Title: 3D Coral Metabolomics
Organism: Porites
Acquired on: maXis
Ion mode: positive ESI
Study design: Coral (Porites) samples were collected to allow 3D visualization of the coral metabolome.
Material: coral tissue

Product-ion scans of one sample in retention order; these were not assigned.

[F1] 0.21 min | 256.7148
big peaks, above 20% of base peak at m/z 140.010 / 141.020.
mid-size peaks, 5-20% at m/z 195.958 / 140.841 / 213.961 / 80.911 / 194.968 / 176.016 / 123.037 / 138.034.

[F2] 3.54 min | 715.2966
big peaks, above 20% of base peak at m/z 344.126 / 475.218 / 378.174 / 457.210 / 345.131 / 338.135 / 341.155 / 247.125 / 153.104.
mid-size peaks, 5-20% at m/z 604.136.

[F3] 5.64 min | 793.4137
big peaks, above 20% of base peak at m/z 437.193.
mid-size peaks, 5-20% at m/z 415.240 / 375.213 / 423.273 / 430.231 / 413.233 / 415.209 / 275.128 / 363.213 / 379.203.

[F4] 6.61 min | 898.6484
big peaks, above 20% of base peak at m/z 504.343 / 505.346.
mid-size peaks, 5-20% at m/z 445.269 / 104.106 / 506.341.

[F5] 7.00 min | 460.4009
big peaks, above 20% of base peak at m/z 460.401.
mid-size peaks, 5-20% at m/z 107.089 / 105.069 / 401.308 / 178.104 / 86.096 / 239.138 / 173.125 / 149.129 / 159.114.

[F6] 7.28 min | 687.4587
big peaks, above 20% of base peak at m/z 381.241 / 329.208.
mid-size peaks, 5-20% at m/z 382.242 / 357.238 / 330.213 / 331.224.
small peaks, below 5% at m/z 305.201 / 119.085 / 381.379 / 184.096.

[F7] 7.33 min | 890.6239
big peaks, above 20% of base peak at m/z 532.373 / 533.375.
mid-size peaks, 5-20% at m/z 473.301 / 534.381 / 104.107 / 474.308.
small peaks, below 5% at m/z 510.393.

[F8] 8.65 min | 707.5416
big peaks, above 20% of base peak at m/z 365.261 / 387.249 / 705.487 / 542.359.
mid-size peaks, 5-20% at m/z 324.934 / 323.123 / 705.444 / 315.271 / 131.165 / 359.284.

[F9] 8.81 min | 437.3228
big peaks, above 20% of base peak at m/z 437.320 / 123.079 / 110.065 / 406.335 / 144.088 / 202.005 / 125.059 / 236.172 / 189.000 / 373.350.

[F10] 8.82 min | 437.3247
big peaks, above 20% of base peak at m/z 437.322 / 179.142 / 214.253 / 274.915 / 145.068.
mid-size peaks, 5-20% at m/z 363.290 / 97.097 / 203.069 / 242.287 / 124.076.

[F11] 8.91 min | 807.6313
big peaks, above 20% of base peak at m/z 437.323 / 438.326 / 393.296.
mid-size peaks, 5-20% at m/z 394.301 / 415.279 / 439.328.

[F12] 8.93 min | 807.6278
big peaks, above 20% of base peak at m/z 393.297 / 437.323 / 394.299 / 438.326.
mid-size peaks, 5-20% at m/z 395.301 / 433.266 / 444.224 / 396.305 / 435.309 / 240.181.

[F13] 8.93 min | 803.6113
big peaks, above 20% of base peak at m/z 393.297 / 394.298.
mid-size peaks, 5-20% at m/z 437.324.
small peaks, below 5% at m/z 438.319 / 413.333 / 392.280 / 395.303 / 371.313 / 391.282.

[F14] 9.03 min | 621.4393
big peaks, above 20% of base peak at m/z 621.435 / 603.423 / 211.043 / 393.302 / 463.337.
mid-size peaks, 5-20% at m/z 469.426 / 379.309 / 230.096 / 173.118 / 247.207.

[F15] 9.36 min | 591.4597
big peaks, above 20% of base peak at m/z 591.458.
mid-size peaks, 5-20% at m/z 589.453 / 445.334 / 163.074 / 515.389 / 189.894 / 295.165 / 95.057 / 117.069 / 419.312.

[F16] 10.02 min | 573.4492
big peaks, above 20% of base peak at m/z 573.452 / 407.313 / 514.373 / 513.371.
mid-size peaks, 5-20% at m/z 168.037 / 201.136 / 534.977 / 126.064 / 138.905 / 563.538.

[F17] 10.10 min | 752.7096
big peaks, above 20% of base peak at m/z 432.692 / 488.660 / 434.690 / 430.696 / 486.661 / 254.822 / 374.733 / 429.738 / 372.739 / 196.866.

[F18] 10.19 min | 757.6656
big peaks, above 20% of base peak at m/z 490.651 / 488.655 / 434.689 / 546.613 / 432.692 / 486.651 / 198.857 / 548.606 / 544.604 / 254.826.

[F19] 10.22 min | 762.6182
big peaks, above 20% of base peak at m/z 548.612 / 256.818 / 432.692 / 254.823 / 372.738 / 314.782 / 550.606 / 436.684 / 490.654 / 374.736.

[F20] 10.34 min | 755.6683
big peaks, above 20% of base peak at m/z 490.652 / 432.692 / 488.661 / 558.521 / 430.698 / 434.688 / 254.823 / 546.613 / 738.591.
mid-size peaks, 5-20% at m/z 301.293.

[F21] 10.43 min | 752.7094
big peaks, above 20% of base peak at m/z 430.697 / 432.691 / 488.655 / 428.701 / 374.734 / 434.694 / 486.656 / 370.743 / 429.736 / 256.820.

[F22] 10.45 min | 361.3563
big peaks, above 20% of base peak at m/z 361.359 / 249.232.
mid-size peaks, 5-20% at m/z 250.245 / 138.063 / 189.128 / 105.033 / 149.033 / 96.040 / 359.138 / 80.948.

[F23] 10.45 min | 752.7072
big peaks, above 20% of base peak at m/z 432.693 / 430.697 / 488.653 / 372.733 / 376.734 / 434.689 / 374.733 / 486.660 / 490.650 / 428.699.

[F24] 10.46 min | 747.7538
big peaks, above 20% of base peak at m/z 372.738 / 430.699 / 427.741 / 428.702 / 425.738 / 432.691 / 374.733 / 369.777 / 373.772 / 370.738.

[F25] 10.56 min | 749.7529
big peaks, above 20% of base peak at m/z 430.698 / 428.702 / 432.695 / 374.738 / 372.740 / 434.690 / 427.739 / 370.742 / 316.774 / 254.821.

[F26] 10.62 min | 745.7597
big peaks, above 20% of base peak at m/z 372.739 / 374.738 / 369.779 / 427.732 / 370.739 / 422.779 / 367.777 / 480.738 / 425.739 / 314.780.

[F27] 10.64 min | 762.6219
big peaks, above 20% of base peak at m/z 492.651 / 548.610 / 550.608 / 546.615 / 430.698 / 432.695 / 254.822 / 314.780 / 488.655 / 486.657.

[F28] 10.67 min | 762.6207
big peaks, above 20% of base peak at m/z 548.607 / 488.655 / 550.608 / 546.612 / 432.698 / 490.652 / 430.700 / 434.695 / 256.825 / 587.541.

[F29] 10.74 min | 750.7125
big peaks, above 20% of base peak at m/z 374.734 / 430.696 / 432.696 / 428.697 / 488.657 / 486.657 / 434.690 / 256.819 / 485.699 / 427.743.

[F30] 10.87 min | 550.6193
big peaks, above 20% of base peak at m/z 550.626 / 198.861 / 282.333 / 265.217 / 491.115 / 289.108 / 277.277 / 109.102 / 265.173 / 138.903.

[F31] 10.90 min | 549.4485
big peaks, above 20% of base peak at m/z 549.451 / 265.176 / 547.342 / 266.179 / 254.288 / 267.182.
mid-size peaks, 5-20% at m/z 194.172 / 547.385 / 231.088 / 89.055.

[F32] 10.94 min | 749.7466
big peaks, above 20% of base peak at m/z 430.696 / 432.694 / 372.737 / 428.701 / 374.737 / 429.734 / 488.653 / 425.740 / 198.858 / 486.660.

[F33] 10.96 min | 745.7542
big peaks, above 20% of base peak at m/z 372.737 / 374.734 / 425.739 / 256.819 / 370.742 / 371.774 / 430.697 / 427.735 / 422.782 / 316.772.

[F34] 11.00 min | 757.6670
big peaks, above 20% of base peak at m/z 488.653 / 490.653 / 432.693 / 430.698 / 434.691 / 256.820 / 548.608 / 372.739 / 436.688 / 374.736.

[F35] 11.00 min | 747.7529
big peaks, above 20% of base peak at m/z 372.734 / 374.736 / 427.734 / 430.699 / 369.779 / 425.741 / 428.701 / 432.692 / 371.770 / 363.210.

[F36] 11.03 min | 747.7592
big peaks, above 20% of base peak at m/z 372.740 / 374.735 / 430.698 / 425.740 / 428.701 / 370.740 / 427.741 / 314.777 / 367.779 / 481.698.

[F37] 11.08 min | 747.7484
big peaks, above 20% of base peak at m/z 372.737 / 428.698 / 374.733 / 425.739 / 430.692 / 370.736 / 316.774 / 427.733 / 432.690 / 483.697.

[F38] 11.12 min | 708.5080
big peaks, above 20% of base peak at m/z 551.325 / 663.451 / 607.390 / 552.330 / 495.260 / 608.390 / 664.451 / 553.338 / 609.387.
mid-size peaks, 5-20% at m/z 495.327.

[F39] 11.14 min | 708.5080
big peaks, above 20% of base peak at m/z 607.389 / 551.323 / 495.265 / 663.448 / 664.457 / 608.386 / 496.264 / 609.388 / 552.328 / 665.460.

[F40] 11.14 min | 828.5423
big peaks, above 20% of base peak at m/z 166.096 / 168.111 / 165.113.
mid-size peaks, 5-20% at m/z 124.084 / 167.095 / 163.093 / 162.101 / 164.116 / 165.953 / 115.960.

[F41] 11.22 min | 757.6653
big peaks, above 20% of base peak at m/z 488.656 / 490.652 / 432.695 / 434.691 / 492.653 / 430.699 / 546.616 / 436.692 / 372.741 / 256.819.

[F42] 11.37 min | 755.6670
big peaks, above 20% of base peak at m/z 488.656 / 432.694 / 490.653 / 430.696 / 434.686 / 254.823 / 372.736 / 374.734 / 486.658 / 546.612.

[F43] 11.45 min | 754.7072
big peaks, above 20% of base peak at m/z 432.691 / 434.690 / 488.655 / 430.694 / 486.659 / 490.652 / 254.827 / 485.696 / 376.732 / 256.819.

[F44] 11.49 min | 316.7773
big peaks, above 20% of base peak at m/z 315.181 / 74.962 / 198.861 / 82.941 / 205.139 / 117.069 / 149.061 / 150.064 / 215.175 / 185.130.

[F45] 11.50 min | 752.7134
big peaks, above 20% of base peak at m/z 432.697 / 430.697 / 488.656 / 372.734 / 428.697 / 434.692 / 254.820 / 374.739 / 376.734 / 486.662.

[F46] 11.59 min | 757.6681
big peaks, above 20% of base peak at m/z 490.655 / 488.658 / 432.696 / 546.617 / 428.701 / 430.694 / 372.737 / 434.692 / 548.617.
mid-size peaks, 5-20% at m/z 486.657.

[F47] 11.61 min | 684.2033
big peaks, above 20% of base peak at m/z 359.030 / 239.095 / 429.092 / 430.082 / 355.069 / 221.083 / 149.044 / 299.065 / 256.818 / 431.085.

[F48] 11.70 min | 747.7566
big peaks, above 20% of base peak at m/z 372.740 / 430.698 / 425.740 / 374.736 / 427.736 / 428.695 / 432.690 / 370.743 / 256.821 / 481.704.

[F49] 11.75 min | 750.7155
big peaks, above 20% of base peak at m/z 430.697 / 372.743 / 432.698 / 488.656 / 428.700 / 374.736 / 254.822 / 486.653 / 427.736 / 376.735.

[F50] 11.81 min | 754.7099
big peaks, above 20% of base peak at m/z 432.694 / 488.657 / 430.697 / 434.693 / 490.651 / 428.700 / 486.663 / 485.694 / 374.738 / 256.823.

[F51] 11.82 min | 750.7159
big peaks, above 20% of base peak at m/z 430.700 / 432.693 / 374.735 / 372.739 / 428.699 / 486.659 / 485.697 / 488.660 / 434.696 / 370.744.

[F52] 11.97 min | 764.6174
big peaks, above 20% of base peak at m/z 550.605 / 488.650 / 548.611 / 430.695 / 544.615 / 432.697 / 256.822 / 490.655 / 552.607 / 374.740.

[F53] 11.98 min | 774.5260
big peaks, above 20% of base peak at m/z 256.823 / 372.739 / 374.736 / 428.698 / 432.696 / 434.690 / 254.822 / 666.517 / 550.601 / 490.656.

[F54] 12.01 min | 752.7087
big peaks, above 20% of base peak at m/z 432.694 / 430.696 / 428.699 / 488.656 / 434.693 / 372.735 / 485.693 / 374.734 / 427.740 / 490.656.

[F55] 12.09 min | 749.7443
big peaks, above 20% of base peak at m/z 430.695 / 486.658 / 374.733 / 432.692 / 427.738 / 370.739 / 376.730 / 483.698 / 254.822 / 256.818.

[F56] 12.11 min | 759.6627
big peaks, above 20% of base peak at m/z 548.612 / 488.651 / 490.652 / 430.697 / 546.612 / 256.821 / 434.685 / 432.696 / 258.814 / 370.745.

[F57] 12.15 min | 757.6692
big peaks, above 20% of base peak at m/z 490.653 / 492.652 / 488.659 / 548.611 / 432.696 / 546.614 / 434.691 / 430.698 / 256.822 / 370.745.

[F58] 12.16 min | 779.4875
big peaks, above 20% of base peak at m/z 256.820 / 254.823 / 432.695 / 488.662 / 372.736 / 374.733 / 606.571 / 430.701 / 664.344 / 552.598.

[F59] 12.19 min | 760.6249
big peaks, above 20% of base peak at m/z 490.652 / 546.616 / 492.651 / 432.690 / 374.741 / 486.656 / 550.608 / 548.614 / 430.697 / 434.695.

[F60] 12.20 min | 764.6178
big peaks, above 20% of base peak at m/z 548.608 / 550.608 / 490.655 / 254.826 / 486.662 / 372.741 / 430.697 / 492.651 / 552.607 / 434.688.
